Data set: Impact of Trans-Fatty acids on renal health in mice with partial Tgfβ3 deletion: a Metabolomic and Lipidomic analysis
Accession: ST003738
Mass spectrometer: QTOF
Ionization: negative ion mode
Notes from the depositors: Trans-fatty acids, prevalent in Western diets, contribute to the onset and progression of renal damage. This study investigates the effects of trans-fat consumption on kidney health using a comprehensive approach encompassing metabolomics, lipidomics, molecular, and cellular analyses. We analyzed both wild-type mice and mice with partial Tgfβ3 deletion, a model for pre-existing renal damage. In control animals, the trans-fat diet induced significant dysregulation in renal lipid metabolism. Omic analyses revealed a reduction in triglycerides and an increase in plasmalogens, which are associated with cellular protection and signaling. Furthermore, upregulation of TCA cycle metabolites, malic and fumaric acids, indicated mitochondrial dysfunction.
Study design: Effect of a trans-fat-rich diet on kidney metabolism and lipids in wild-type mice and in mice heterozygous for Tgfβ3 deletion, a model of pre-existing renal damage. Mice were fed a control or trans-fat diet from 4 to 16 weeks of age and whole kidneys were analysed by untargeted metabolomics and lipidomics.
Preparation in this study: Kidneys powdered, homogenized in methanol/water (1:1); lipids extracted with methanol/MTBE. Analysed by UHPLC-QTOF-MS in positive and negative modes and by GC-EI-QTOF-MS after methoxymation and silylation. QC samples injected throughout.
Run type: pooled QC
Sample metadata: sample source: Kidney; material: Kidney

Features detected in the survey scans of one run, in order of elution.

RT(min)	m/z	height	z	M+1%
13.70	892.469	1.6e3	1	67
13.70	860.481	1.3e3	-	-
13.70	327.184	1.1e3	-	-
13.70	975.420	1.0e3	-	-
13.70	909.541	9.8e2	-	-
13.70	1177.459	9.6e2	1	67
13.71	997.494	1.4e3	1	90
13.71	960.454	1.0e3	1	61
13.71	995.492	8.9e2	-	-
13.73	840.531	3.4e3	1	57
13.73	904.112	2.9e3	-	-
13.73	1054.521	2.3e3	1	77
13.73	976.425	1.3e3	-	-
13.73	1116.489	1.2e3	1	58
13.73	1122.508	1.1e3	-	-
13.73	910.443	9.5e2	-	-
13.73	862.434	9.4e2	-	-
13.73	970.520	9.1e2	-	-
13.73	814.554	9.0e2	-	-
13.75	854.573	2.8e3	-	-
13.75	1048.500	1.8e3	1	54
13.75	936.506	1.4e3	-	-
13.75	923.493	1.2e3	1	75
13.75	934.511	1.1e3	1	56
13.75	244.973	1.1e3	-	-
13.76	1027.508	3.4e3	1	56
13.76	996.490	2.3e3	-	-
13.76	821.534	1.8e3	-	-
13.76	1064.478	1.5e3	1	65
13.76	965.531	1.2e3	-	-
13.76	812.535	1.1e3	-	-
13.78	980.513	3.5e3	1	51
13.78	842.530	1.8e3	-	-
13.78	1109.472	9.8e2	1	84
13.80	168.989	1.3e3	-	-
13.80	999.501	1.0e3	-	-
13.81	850.487	1.4e3	-	-
13.81	937.508	9.5e2	-	-
13.81	966.538	9.0e2	-	-
13.83	720.496	2.8e3	-	-
13.86	951.420	1.3e3	-	-
13.86	901.485	1.2e3	-	-
13.86	376.928	1.0e3	-	-
13.86	837.486	9.7e2	-	-
13.88	868.465	2.3e3	1	74
13.88	942.470	1.8e3	1	65
13.88	932.513	1.7e3	-	-
13.88	948.492	1.6e3	-	-
13.88	838.434	1.5e3	1	69
13.88	872.481	1.0e3	1	62
13.88	1004.440	9.9e2	-	-
13.88	925.442	9.5e2	-	-
13.90	303.233	1.6e3	-	-
13.90	952.424	1.5e3	1	50
13.90	852.489	1.3e3	1	60
13.90	981.940	1.1e3	-	-
13.90	737.552	1.0e3	-	-
13.91	110.983	2.2e3	-	-
13.91	885.440	1.9e3	1	68
13.91	936.454	1.5e3	-	-
13.91	1000.942	1.5e3	-	-
13.91	294.182	9.8e2	-	-
13.93	937.609	1.9e3	1	54
13.93	836.480	1.7e3	-	-
13.93	886.529	1.7e3	-	-
13.93	373.045	1.5e3	-	-
13.93	855.531	1.3e3	-	-
13.95	743.540	2.9e3	-	-
13.95	1000.041	1.7e3	1	78
13.95	123.005	1.2e3	-	-
13.95	696.497	1.2e3	-	-
13.95	68.996	1.1e3	-	-
13.95	1023.043	1.0e3	2	106
13.95	887.521	8.9e2	-	-
13.96	1000.521	2.1e3	-	-
13.96	793.529	1.5e3	-	-
14.00	878.528	2.7e3	1	55
14.00	854.527	2.2e3	-	-
14.00	956.513	2.1e3	1	51
14.00	794.523	1.4e3	-	-
14.00	1040.480	1.3e3	-	-
14.00	744.541	1.1e3	-	-
14.00	933.516	1.0e3	-	-
14.00	888.509	9.5e2	-	-
14.00	989.516	9.0e2	-	-
14.01	963.537	3.0e3	-	-
14.01	816.532	2.7e3	-	-
14.01	1024.505	1.5e3	-	-
14.01	1085.472	1.0e3	-	-
14.03	1003.512	2.7e3	1	64
14.03	979.508	2.4e3	-	-
14.03	951.514	1.6e3	-	-
14.03	949.495	1.1e3	-	-
14.03	1016.480	1.1e3	1	96
14.03	1001.511	1.0e3	-	-
14.03	1092.490	9.0e2	-	-
14.05	939.536	2.2e3	-	-
14.05	972.491	1.8e3	1	69
14.05	1030.520	1.8e3	-	-
14.05	832.559	1.2e3	1	59
